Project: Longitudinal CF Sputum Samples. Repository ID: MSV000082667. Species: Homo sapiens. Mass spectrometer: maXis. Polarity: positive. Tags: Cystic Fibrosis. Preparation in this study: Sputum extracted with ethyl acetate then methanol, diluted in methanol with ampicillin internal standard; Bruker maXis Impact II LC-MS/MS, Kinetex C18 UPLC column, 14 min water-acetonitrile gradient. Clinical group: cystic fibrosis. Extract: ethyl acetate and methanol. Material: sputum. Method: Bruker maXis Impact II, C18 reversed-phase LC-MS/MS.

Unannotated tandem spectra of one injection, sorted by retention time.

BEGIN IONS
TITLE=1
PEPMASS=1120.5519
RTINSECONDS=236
1120.5524 100
628.3243 29
629.3265 13
990.4576 7
989.4615 7
380.1387 6
870.4465 5
1001.3193 4
497.2401 4
370.1810 4
991.4474 3
891.3885 3
890.3761 3
648.0385 3
1118.5035 3
1096.0385 3
741.4374 3
762.3343 3
1037.1467 3
328.1198 3
493.2438 3
631.3011 3
END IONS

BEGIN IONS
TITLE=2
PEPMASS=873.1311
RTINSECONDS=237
279.1326 100
407.1913 27
873.1396 23
869.6210 22
870.3707 22
869.8859 19
871.3911 13
389.1833 12
280.1397 9
862.4203 9
869.3583 9
795.3765 8
756.3267 8
870.6103 8
615.2954 8
660.3130 8
735.3470 8
614.2834 7
296.0708 7
862.6328 6
735.0209 6
274.1058 6
END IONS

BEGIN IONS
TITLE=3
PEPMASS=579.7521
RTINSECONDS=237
579.7509 100
523.2120 38
576.8612 21
159.0883 19
473.6837 18
465.1661 17
450.6768 16
500.2029 14
263.1356 12
577.8004 10
507.2397 9
398.2778 8
509.7713 8
284.1231 8
399.8743 8
395.1944 8
318.1761 7
376.7057 7
430.2161 7
186.0858 7
299.2051 7
353.1894 7
END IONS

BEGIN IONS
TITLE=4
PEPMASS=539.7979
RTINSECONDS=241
297.1538 100
173.1279 95
325.1497 85
212.1017 58
263.1339 37
298.1564 36
201.1249 33
453.2486 31
325.1861 29
438.2372 26
189.1211 23
166.0855 22
120.0784 22
264.1413 19
86.0965 15
174.1302 15
525.2822 15
200.1333 15
298.1868 14
425.2451 14
410.2431 14
278.1559 13
END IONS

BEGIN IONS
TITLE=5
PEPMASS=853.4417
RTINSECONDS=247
853.4420 100
847.4232 23
851.0629 20
471.2689 17
775.3931 16
851.4075 15
851.3635 14
763.3948 13
807.0258 13
370.1818 13
841.4689 12
599.2386 11
850.3896 11
844.3845 11
850.0413 11
676.3625 11
132.1018 10
315.1635 10
712.1359 10
463.2417 10
806.9953 10
807.9839 10
END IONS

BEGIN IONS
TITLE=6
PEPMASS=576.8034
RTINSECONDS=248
219.1478 100
120.0805 27
220.1558 21
576.8057 21
362.2106 20
564.3130 16
159.0947 13
568.2955 12
215.1372 12
217.1362 10
121.0853 10
521.9514 9
201.1179 9
476.1975 9
318.1831 9
423.6968 9
477.2407 9
362.2515 8
574.8113 8
561.3019 8
483.2650 8
289.2045 8
END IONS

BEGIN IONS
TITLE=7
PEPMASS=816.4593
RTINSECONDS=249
816.4628 100
614.3232 51
272.1748 47
297.1552 34
517.2937 30
501.2393 29
410.2421 27
300.1768 27
315.1655 26
586.3309 23
483.2331 21
596.3230 21
727.3984 20
400.2484 19
615.3284 18
568.3268 16
428.2379 15
473.2490 15
255.1507 14
227.1776 13
429.2481 13
203.1426 12
END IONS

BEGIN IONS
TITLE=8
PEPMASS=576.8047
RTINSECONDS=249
219.1480 100
564.3149 43
120.0824 37
247.1421 34
576.8037 21
220.1489 20
476.2110 17
362.2019 12
565.3121 10
201.1246 10
279.1688 8
391.2340 8
248.1486 8
329.1449 8
343.1539 7
503.2644 7
288.2008 7
447.1989 6
187.1407 6
243.1311 6
335.1428 6
245.1239 6
END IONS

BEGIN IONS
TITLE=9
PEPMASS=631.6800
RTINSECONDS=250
631.6805 100
136.0743 36
147.1130 25
86.0970 22
573.7007 17
229.1566 16
625.4699 15
497.0898 14
322.1797 14
528.2929 14
467.2435 13
446.5234 13
415.2026 13
581.4344 13
302.1149 13
517.6061 13
558.6218 12
286.1369 12
405.2067 12
418.0703 12
523.1777 12
247.0827 12
END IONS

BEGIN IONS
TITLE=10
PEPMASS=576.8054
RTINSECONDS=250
219.1496 100
120.0808 52
564.3138 46
247.1440 34
576.8025 18
220.1513 16
417.2438 13
565.3172 12
476.2069 10
300.1548 8
230.0727 7
361.1991 7
288.2042 7
248.1452 6
343.1589 6
201.1260 5
477.2194 5
329.1469 5
277.1185 5
265.1490 4
362.2109 4
546.3022 4
END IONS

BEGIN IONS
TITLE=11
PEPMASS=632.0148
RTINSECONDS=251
632.0140 100
147.1126 15
229.1490 12
435.2557 12
173.0961 11
580.9050 11
625.7604 10
316.1475 9
411.2194 9
477.7117 9
412.1690 9
314.2129 9
610.8794 9
521.2969 9
245.1066 9
150.0753 8
507.2180 8
187.1485 8
485.2087 8
584.0530 8
409.1614 8
570.9360 8
END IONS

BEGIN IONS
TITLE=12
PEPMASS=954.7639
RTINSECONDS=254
729.3937 100
730.3934 47
876.4792 32
557.3021 28
891.4815 25
458.2403 24
535.2888 23
862.1318 23
741.8540 21
732.3713 20
861.1334 19
614.3334 19
951.5934 18
318.1411 18
439.2357 18
503.3030 18
632.3361 18
742.3749 17
951.4438 17
116.0703 16
536.2854 16
615.3348 16
END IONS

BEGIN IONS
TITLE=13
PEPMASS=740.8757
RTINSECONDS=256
740.8714 100
696.3599 33
347.1585 24
187.0705 22
603.3323 21
696.8406 21
201.0899 20
722.7774 18
219.1501 16
258.1060 16
361.1833 15
675.4028 15
248.1485 14
632.8177 13
263.1385 13
561.2886 13
603.8149 13
655.6389 13
694.8656 13
616.3414 12
678.3329 12
391.1650 12
END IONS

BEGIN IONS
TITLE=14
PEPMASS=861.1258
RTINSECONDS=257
857.3654 100
858.3768 100
857.8678 98
777.3770 89
471.7678 72
328.1349 70
843.6448 70
797.9700 68
778.8159 66
850.8912 66
772.4176 65
229.1571 63
859.1323 62
727.1497 62
704.3506 61
816.7883 60
858.1255 60
697.7449 59
184.0685 57
243.1577 57
653.2458 57
859.4677 57
END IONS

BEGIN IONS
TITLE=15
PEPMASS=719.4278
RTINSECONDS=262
359.1732 100
571.3281 80
719.4225 35
472.2532 32
246.0902 31
227.1756 20
572.3163 18
229.1456 17
589.2190 13
341.2207 13
86.1102 13
360.2263 12
199.1838 12
554.3244 12
455.2346 12
156.0729 11
440.2813 11
699.2868 10
138.1248 10
383.1587 10
641.7668 10
217.1096 10
END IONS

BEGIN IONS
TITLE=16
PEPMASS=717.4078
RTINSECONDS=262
359.1722 100
472.2610 96
571.3221 92
246.0888 43
360.1751 40
440.2823 36
358.2157 20
331.1749 19
427.2396 19
543.3359 19
229.1568 17
558.4901 17
385.2383 17
710.9346 15
625.1138 15
717.4100 15
227.1748 15
688.6897 15
711.8500 15
605.3357 15
245.1806 14
171.1071 14
END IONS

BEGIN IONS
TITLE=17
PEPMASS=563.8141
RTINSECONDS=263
302.1642 100
351.7057 97
312.1528 78
173.1305 71
120.0868 68
373.2362 57
284.1543 52
397.2429 52
159.0894 52
129.1074 50
240.1323 49
254.1639 47
430.6842 47
211.1483 46
357.2124 46
379.2329 45
484.1750 44
224.1677 43
300.1681 43
462.0088 43
508.2218 42
201.1436 42
END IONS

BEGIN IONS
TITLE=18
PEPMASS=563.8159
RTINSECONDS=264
302.1701 100
129.1026 90
312.1631 86
86.0966 84
300.1764 74
379.2228 70
397.2440 62
254.1548 62
318.1750 57
352.2069 57
373.2442 55
355.1386 48
281.1511 47
408.2346 46
450.2531 43
286.1147 42
136.0734 42
313.1589 42
407.2230 42
427.6753 39
445.0791 37
288.0103 37
END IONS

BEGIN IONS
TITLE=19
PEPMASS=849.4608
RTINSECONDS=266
849.4605 100
807.9910 34
574.2861 26
575.2946 21
790.9049 14
784.3867 14
748.9202 13
815.4763 13
229.1543 12
693.3173 11
796.1570 11
247.0717 11
847.4293 11
725.1010 11
805.0195 11
667.8165 10
608.0092 10
668.8803 10
726.2891 10
187.1111 10
847.0715 10
686.3409 10
END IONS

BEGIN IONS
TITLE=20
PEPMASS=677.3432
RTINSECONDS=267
349.1493 100
120.0816 77
677.3431 56
202.0841 52
288.2058 33
448.2134 32
564.3078 22
577.3093 22
174.0896 21
331.1402 20
235.1074 19
215.1391 18
187.1457 17
668.8250 16
303.1406 12
573.7028 10
350.1526 10
417.2533 10
351.1569 10
668.3395 10
333.1346 10
611.8006 10
END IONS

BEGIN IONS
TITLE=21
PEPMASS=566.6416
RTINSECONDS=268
340.2603 100
227.1749 59
213.1597 49
439.3303 31
199.1813 20
411.3339 19
185.1670 14
344.2525 12
229.1539 12
326.2490 8
229.1194 7
231.1674 6
201.1269 5
315.0125 5
422.3209 4
129.0998 4
539.2869 4
555.3770 4
116.0704 4
END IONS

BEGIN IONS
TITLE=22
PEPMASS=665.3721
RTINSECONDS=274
173.1287 100
201.1210 51
428.2853 32
288.1525 17
591.3465 14
429.2889 12
659.0307 11
136.0741 10
260.1945 10
86.0942 9
202.1259 9
120.0848 9
659.3729 8
589.8156 8
355.2322 7
235.1060 7
175.1339 7
549.5040 5
147.1131 5
174.1297 5
557.9858 5
458.2669 5
END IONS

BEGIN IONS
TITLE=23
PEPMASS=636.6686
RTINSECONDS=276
219.1489 100
120.0791 43
636.6649 39
247.1420 24
522.2988 23
573.2746 17
129.0988 16
263.1380 16
446.2909 16
476.2034 16
220.1520 16
146.1191 13
515.2315 12
627.3118 12
298.1712 11
448.7919 11
442.2616 11
337.1027 11
459.2091 11
199.1079 11
517.3004 11
187.1393 11
END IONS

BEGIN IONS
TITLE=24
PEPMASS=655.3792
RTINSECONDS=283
359.1743 100
442.2659 79
571.3260 56
472.2542 47
246.0889 37
443.2685 26
543.3311 26
458.2422 21
212.1027 21
622.3592 20
345.1562 19
325.1880 19
360.1768 16
572.3293 15
594.3674 15
509.2725 15
86.0950 13
425.2387 13
228.1323 12
555.3580 12
297.1991 11
280.1683 11
END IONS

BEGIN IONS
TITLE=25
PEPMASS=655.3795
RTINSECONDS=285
359.1747 100
442.2629 83
472.2517 76
571.3190 58
458.2472 55
440.2808 49
246.0912 49
212.1023 41
543.3194 32
443.2667 31
572.3251 28
360.1844 27
167.0811 21
554.3043 21
86.0993 20
425.2305 20
341.2206 20
510.1951 19
320.1255 18
325.1838 18
279.0914 17
227.1839 17
END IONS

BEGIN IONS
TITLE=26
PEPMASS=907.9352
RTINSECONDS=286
907.9407 100
729.9987 21
276.1187 19
760.3760 19
862.4145 19
526.7722 19
737.9288 19
769.8831 19
898.9575 18
669.0106 18
868.4920 18
904.9822 18
804.4634 17
905.9872 17
905.4569 17
452.1813 16
903.6755 16
769.3517 16
644.0063 15
795.1011 15
347.1548 15
776.4097 15
END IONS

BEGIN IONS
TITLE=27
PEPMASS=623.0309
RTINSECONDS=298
623.0281 100
540.0042 87
558.0145 31
477.9929 24
475.9894 17
413.9717 14
479.0039 14
393.9589 13
120.0801 13
541.0194 13
474.7266 12
560.0364 12
455.9708 11
409.8514 10
542.0231 10
351.9570 10
353.9433 10
332.1656 9
596.4590 9
302.9907 9
110.0679 9
245.9332 9
END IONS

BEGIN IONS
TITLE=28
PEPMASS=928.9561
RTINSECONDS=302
928.9454 100
920.7801 10
905.7165 9
866.6405 9
899.8452 9
926.5118 8
530.7833 8
868.4446 8
925.4796 8
417.2540 8
835.6489 8
896.1506 8
920.4326 8
901.7660 7
921.5589 7
288.2104 7
916.4304 7
912.9836 7
744.5304 7
765.0997 7
815.4431 7
822.8524 7
END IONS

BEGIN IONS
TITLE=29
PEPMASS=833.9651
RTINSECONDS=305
833.9666 100
450.2404 42
563.3229 36
416.2722 20
451.2395 18
667.2850 15
775.4595 14
662.3994 14
776.4709 13
775.9175 12
663.3987 12
810.9606 11
824.9591 11
520.2234 11
746.9360 11
322.1416 10
825.9632 10
390.1715 10
825.4564 10
731.4443 9
700.2296 9
809.6417 8
END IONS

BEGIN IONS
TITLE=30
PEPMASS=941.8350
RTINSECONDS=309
322.1362 100
938.4761 68
451.2446 65
823.6981 65
86.0973 63
883.8054 62
169.0630 61
797.9147 60
783.4671 60
775.4718 59
450.2356 55
366.2224 54
867.2934 54
904.4410 52
866.7540 51
847.0906 50
443.2307 48
859.0276 48
859.3561 48
938.6959 48
204.0845 47
519.2969 47
END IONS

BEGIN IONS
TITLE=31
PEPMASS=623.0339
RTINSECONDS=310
623.0306 100
540.0039 76
558.0153 58
331.9583 23
455.9869 20
477.9843 18
127.9970 16
475.9950 16
432.8211 16
413.9778 16
541.0067 16
279.1027 15
487.5201 15
464.2318 13
478.8952 13
227.1181 13
415.9752 12
267.1509 12
351.8980 12
397.0833 11
508.3071 11
282.9111 11
END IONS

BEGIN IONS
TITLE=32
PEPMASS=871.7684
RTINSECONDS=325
871.7753 100
373.1886 32
345.1948 29
260.1124 24
504.2255 18
866.7491 18
86.0968 16
428.2255 14
866.4239 14
703.3671 13
816.9411 13
341.2199 13
791.9363 12
333.1261 12
686.4824 11
859.8842 11
509.2858 11
618.2846 11
848.1047 11
697.9811 11
129.1040 10
869.8206 10
END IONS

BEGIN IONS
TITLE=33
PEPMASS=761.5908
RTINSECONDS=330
184.0739 100
473.4249 11
120.9906 10
129.0985 9
185.0785 9
255.1229 9
550.9213 9
605.5714 9
520.4965 9
193.0913 8
531.0854 8
471.1093 8
249.1215 8
511.8209 8
535.2742 8
419.2209 8
228.1363 8
626.0479 8
667.3234 7
563.0556 7
590.2421 7
138.9155 7
END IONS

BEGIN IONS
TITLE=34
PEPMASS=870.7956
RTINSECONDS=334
345.1906 100
260.1021 51
203.0845 47
870.7899 41
391.1428 37
630.7041 37
706.0862 37
280.1786 33
805.0873 32
664.4590 30
865.7607 30
705.9908 29
844.0541 29
867.0766 29
373.2175 28
219.1349 28
499.0156 28
774.3952 28
583.9578 28
373.3217 27
831.4295 27
579.6855 26
END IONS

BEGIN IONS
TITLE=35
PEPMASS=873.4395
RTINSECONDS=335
871.7694 100
373.1900 31
871.4334 27
870.8059 24
260.1076 18
747.7042 15
345.1916 12
504.2282 8
643.2697 8
866.0866 8
776.1409 7
723.9185 7
801.4057 7
359.1766 7
515.2037 6
344.0956 6
184.1083 6
573.2982 6
157.0428 6
805.4039 6
632.3132 6
574.2622 6
END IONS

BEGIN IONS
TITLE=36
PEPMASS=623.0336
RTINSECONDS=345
623.0341 100
540.0061 74
558.0128 25
393.9687 24
395.9628 24
415.9801 21
123.9985 21
282.2773 17
477.9955 17
414.1728 17
173.0926 16
331.9489 16
398.1543 15
180.0241 15
226.9617 15
104.0530 14
411.9892 14
214.9401 13
184.0754 13
578.1522 13
143.0829 13
443.0484 12
END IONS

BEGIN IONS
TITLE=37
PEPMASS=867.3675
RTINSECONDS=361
453.1660 100
454.1608 18
454.1984 12
86.0981 11
720.9578 10
304.1581 8
527.7745 8
798.4952 8
502.7461 7
453.2858 7
277.1576 7
450.7334 7
374.2600 7
528.3406 7
301.0510 7
686.8206 7
847.4542 7
860.4913 7
484.1562 6
865.1152 6
219.1445 6
710.1386 6
END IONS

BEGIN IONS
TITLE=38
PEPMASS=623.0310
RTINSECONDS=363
540.0064 100
437.1909 90
623.0298 84
558.0148 33
393.9652 24
264.2596 20
236.0826 20
212.9120 20
455.9850 20
414.9754 17
249.1569 16
564.3611 16
136.0774 16
272.1295 16
209.1239 15
270.9191 15
347.1695 15
367.0146 15
502.9413 15
438.1870 15
466.1311 14
130.0687 14
END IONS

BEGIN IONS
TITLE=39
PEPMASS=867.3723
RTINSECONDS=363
453.1671 100
454.1692 27
455.1650 16
437.1941 5
END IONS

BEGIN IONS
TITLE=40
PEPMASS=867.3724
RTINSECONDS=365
453.1682 100
454.1671 29
455.1712 17
END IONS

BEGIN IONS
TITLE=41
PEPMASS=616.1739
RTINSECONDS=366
616.1756 100
558.1613 28
557.1583 26
437.1907 13
119.1012 13
136.0735 13
167.0881 10
399.4912 10
271.1060 10
356.2245 9
560.1611 9
512.2972 9
572.1746 9
249.1763 9
556.1873 9
224.2218 8
320.2316 8
567.0028 8
240.2168 8
543.1346 8
213.0943 8
341.1678 8
END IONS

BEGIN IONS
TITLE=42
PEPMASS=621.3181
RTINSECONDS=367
136.0754 100
249.1596 71
277.1547 41
539.9941 33
618.1793 30
518.3005 22
602.3178 20
507.0770 20
465.3021 19
339.2951 19
437.2045 18
522.6774 18
600.9279 18
621.3095 17
305.1623 17
217.1041 17
277.1813 16
550.3522 16
540.6373 16
607.0352 15
326.0795 15
560.0479 15
END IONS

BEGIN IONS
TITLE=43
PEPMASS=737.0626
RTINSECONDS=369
184.0713 100
734.5649 38
437.1949 18
161.0924 16
243.1031 12
700.7932 11
243.1327 11
185.0760 11
684.7803 11
249.1575 10
595.8221 10
605.3478 10
496.3388 9
276.1327 9
669.8801 9
133.9624 9
669.8434 9
733.6731 9
244.1303 9
546.3051 9
647.3210 9
676.8770 9
END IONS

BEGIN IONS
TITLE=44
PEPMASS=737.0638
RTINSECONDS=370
184.0721 100
734.5683 55
518.2891 20
669.8626 18
136.0750 13
277.1469 12
437.1966 10
726.3900 10
201.1180 9
497.8008 9
243.1066 9
644.8661 9
631.3813 9
382.2053 8
130.0676 8
243.1270 8
215.1366 8
540.2524 8
270.1619 8
669.3550 8
595.8054 8
86.0927 8
END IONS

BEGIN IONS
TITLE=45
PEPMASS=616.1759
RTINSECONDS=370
616.1746 100
557.1626 40
558.1691 14
498.1466 8
614.1824 7
519.0204 6
281.0877 6
373.0667 5
428.0642 5
138.9907 5
130.1038 5
207.1179 4
557.3455 4
187.1085 4
528.9717 4
494.1153 4
499.1555 4
275.2265 4
200.1467 4
494.1841 4
598.2010 4
518.8123 4
END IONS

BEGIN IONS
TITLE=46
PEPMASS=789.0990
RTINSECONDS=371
184.0745 100
488.2526 21
185.0738 20
786.6014 16
760.4414 10
669.3873 10
672.3879 9
670.3587 9
693.8873 9
519.2889 8
591.8819 8
524.5783 8
546.6075 8
201.0880 7
640.4891 7
245.1255 7
560.3029 7
736.3978 7
218.9159 7
692.4034 7
694.5382 7
595.2184 7
END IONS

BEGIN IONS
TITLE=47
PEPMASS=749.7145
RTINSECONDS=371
249.1559 100
136.0754 85
277.1537 84
605.5565 66
606.5494 53
348.1918 28
361.2769 23
250.1676 20
419.2264 19
611.5355 19
184.0753 18
391.2406 16
746.6021 15
674.8740 14
540.2205 14
336.2060 13
691.1893 13
667.2947 12
743.3754 12
278.1577 12
519.3371 11
488.9516 11
END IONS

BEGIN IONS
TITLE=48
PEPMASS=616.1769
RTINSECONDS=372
616.1751 100
557.1588 54
558.1648 26
498.1560 6
437.9386 6
562.2664 5
555.1666 5
211.1134 5
499.1675 5
136.0766 5
439.6605 5
159.1145 4
237.1791 4
453.8693 4
614.1965 4
243.1331 4
437.7796 4
298.8180 4
543.1670 4
224.0690 4
416.1143 4
417.7847 4
END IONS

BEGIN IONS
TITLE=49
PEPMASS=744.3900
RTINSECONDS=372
605.5472 100
249.1584 36
184.0720 35
606.5446 20
277.1539 18
354.1424 18
278.1605 17
603.5270 17
725.8943 16
738.3776 12
136.0776 12
305.1797 10
386.2106 10
690.6833 9
87.1029 9
419.2266 9
569.3594 9
670.3507 9
732.9520 8
669.8586 8
171.1144 8
600.1462 8
END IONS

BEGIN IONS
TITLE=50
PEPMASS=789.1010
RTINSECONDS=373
184.0750 100
786.5921 19
488.2545 11
725.8909 10
560.2933 9
548.1751 8
559.2991 8
215.1404 8
488.4445 7
646.0295 7
518.2951 6
524.3552 6
701.8138 6
726.4016 6
419.2210 6
509.0573 6
610.9157 6
86.0960 5
782.9243 5
448.2643 5
490.3005 5
689.6392 5
END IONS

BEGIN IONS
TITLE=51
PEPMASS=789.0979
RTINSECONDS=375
184.0720 100
786.5903 15
488.2546 14
185.0775 13
477.7099 12
559.2855 12
787.5860 10
487.7269 10
636.1530 10
738.7925 9
766.8747 9
408.1717 9
657.4405 9
217.1366 9
462.2121 9
658.0302 9
124.9998 9
618.9578 9
690.2161 9
495.7643 8
327.1711 8
760.4353 8
END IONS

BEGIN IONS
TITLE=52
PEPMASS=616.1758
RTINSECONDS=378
616.1754 100
557.1614 34
558.1667 17
614.1806 9
559.1679 4
601.1629 2
334.1152 2
504.9220 2
555.1641 2
187.1028 2
481.7430 1
120.0813 1
496.0728 1
205.1224 1
253.1613 1
557.2826 1
END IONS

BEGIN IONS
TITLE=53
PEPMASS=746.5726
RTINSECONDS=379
605.5472 100
606.5677 46
184.0729 31
603.5293 21
607.5571 18
437.1948 16
573.9908 12
744.5663 12
604.5499 11
744.4189 11
660.1249 10
512.2853 9
274.1500 9
278.1570 9
331.2033 9
728.4305 8
631.7723 8
741.5781 8
727.6520 8
614.0290 8
426.1361 7
736.8408 7
END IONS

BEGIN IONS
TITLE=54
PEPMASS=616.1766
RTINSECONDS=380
616.1760 100
557.1641 39
558.1676 18
614.1808 5
555.1736 3
559.1619 2
498.1414 2
337.1019 2
338.1233 2
END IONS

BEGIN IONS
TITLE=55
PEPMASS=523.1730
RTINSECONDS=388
184.0717 100
523.1700 31
341.3101 10
185.0776 9
385.2741 9
95.0873 8
124.9981 8
343.2034 7
457.1747 7
401.2648 7
424.4787 6
247.9407 6
186.0772 6
481.2327 6
521.3245 5
383.2593 5
287.1422 5
277.9400 5
354.2651 5
193.0966 5
475.1709 5
170.0823 5
END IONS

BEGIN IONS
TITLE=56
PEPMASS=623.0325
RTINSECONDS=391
540.0078 100
477.9847 48
560.9958 39
558.0148 36
353.9558 32
186.9590 27
415.9718 27
390.0403 26
334.9546 25
349.0185 24
363.2894 24
276.1457 24
306.0300 22
352.9394 21
329.9498 21
245.0824 21
457.9715 21
541.0099 21
509.2962 19
228.9739 19
184.0706 19
315.8257 19
END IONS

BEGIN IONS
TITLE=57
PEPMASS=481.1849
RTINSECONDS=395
339.2885 100
121.1037 20
340.2893 20
275.1413 19
251.1435 18
261.1233 17
93.0702 16
308.2895 15
145.0642 13
237.1381 11
371.2281 11
205.0677 11
295.1428 11
341.3073 11
127.0563 10
338.3018 10
298.0500 10
98.0678 9
128.0604 9
197.0443 9
248.1115 9
277.1468 9
END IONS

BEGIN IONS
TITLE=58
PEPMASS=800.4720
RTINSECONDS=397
282.2789 100
283.2800 23
300.2885 12
184.0704 8
363.2926 7
252.2662 5
252.2891 5
301.2962 5
END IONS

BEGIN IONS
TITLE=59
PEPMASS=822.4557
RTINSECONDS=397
322.2719 100
323.2704 19
184.0746 17
324.2756 9
523.1758 6
END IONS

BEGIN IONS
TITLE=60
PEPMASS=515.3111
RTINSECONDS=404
459.2458 100
104.1063 28
313.2738 14
515.3179 11
460.2500 7
478.3299 6
146.9857 5
492.2860 4
86.0970 4
END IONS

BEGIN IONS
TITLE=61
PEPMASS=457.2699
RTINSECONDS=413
417.2362 100
176.9930 11
451.2102 10
399.2295 8
195.0010 6
337.2699 5
364.9740 5
266.2795 5
226.1373 5
418.2326 4
346.9620 4
104.1088 4
252.9261 4
END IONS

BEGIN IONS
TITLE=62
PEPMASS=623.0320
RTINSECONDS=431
623.0374 100
365.1291 40
540.0057 37
184.0706 32
366.1319 20
415.9734 16
437.2500 16
283.0184 14
379.0016 13
393.9638 13
290.9268 12
241.1282 12
233.1882 12
455.9936 11
373.9565 11
268.1200 11
311.0058 11
211.0986 10
202.0186 10
243.9313 10
436.2775 10
395.9698 10
END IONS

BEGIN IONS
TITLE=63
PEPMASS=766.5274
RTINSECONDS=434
184.0723 100
291.2298 19
133.0851 15
175.0977 13
247.2070 11
341.3079 10
186.0829 8
313.2796 8
279.1353 8
691.7384 7
585.7457 7
159.1292 7
441.2078 6
127.1488 6
185.0759 6
265.1008 6
87.0454 6
195.0017 5
359.1976 5
185.1240 5
470.8545 5
598.8140 5
END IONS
